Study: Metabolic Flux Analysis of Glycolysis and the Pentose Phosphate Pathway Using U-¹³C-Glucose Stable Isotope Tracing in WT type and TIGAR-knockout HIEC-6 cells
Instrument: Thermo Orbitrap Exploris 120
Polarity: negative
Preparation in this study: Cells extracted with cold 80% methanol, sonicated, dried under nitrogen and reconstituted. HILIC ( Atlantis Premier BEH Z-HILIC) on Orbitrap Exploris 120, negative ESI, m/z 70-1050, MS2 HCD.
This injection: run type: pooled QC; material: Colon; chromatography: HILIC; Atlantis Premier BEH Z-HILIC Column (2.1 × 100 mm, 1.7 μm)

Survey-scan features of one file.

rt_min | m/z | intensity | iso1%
4.69 | 177.895 | 5.0e4 | -
4.69 | 270.889 | 2.8e4 | -
4.69 | 271.998 | 2.5e4 | -
4.70 | 217.854 | 4.0e4 | -
4.70 | 191.067 | 3.4e4 | -
4.70 | 234.960 | 2.3e4 | -
4.71 | 161.022 | 1.1e5 | -
4.71 | 273.883 | 1.0e5 | -
4.71 | 274.880 | 4.8e4 | -
4.71 | 263.013 | 3.0e4 | 27
4.71 | 328.984 | 2.5e4 | -
4.71 | 282.958 | 2.4e4 | -
4.72 | 215.033 | 1.8e5 | -
4.72 | 266.909 | 9.8e4 | -
4.72 | 284.920 | 9.3e4 | -
4.72 | 242.960 | 8.3e4 | -
4.72 | 217.030 | 7.0e4 | -
4.72 | 159.030 | 5.7e4 | -
4.72 | 276.987 | 4.4e4 | -
4.72 | 170.046 | 2.6e4 | -
4.72 | 353.070 | 2.4e4 | -
4.73 | 239.077 | 1.8e5 | -
4.73 | 261.978 | 6.6e4 | -
4.73 | 379.100 | 3.2e4 | -
4.73 | 160.061 | 2.0e5 | -
4.73 | 280.104 | 1.8e5 | -
4.73 | 197.155 | 9.7e4 | -
4.73 | 393.150 | 6.6e4 | -
4.73 | 344.157 | 4.9e4 | -
4.73 | 303.081 | 4.9e4 | -
4.73 | 322.042 | 3.1e4 | -
4.73 | 157.036 | 2.4e4 | -
4.74 | 160.038 | 1.9e5 | -
4.74 | 161.022 | 1.8e5 | -
4.74 | 377.061 | 6.5e4 | -
4.74 | 211.134 | 5.3e4 | -
4.74 | 290.029 | 4.8e4 | -
4.74 | 277.144 | 2.6e4 | -
4.75 | 280.003 | 1.3e5 | -
4.75 | 220.070 | 1.3e5 | -
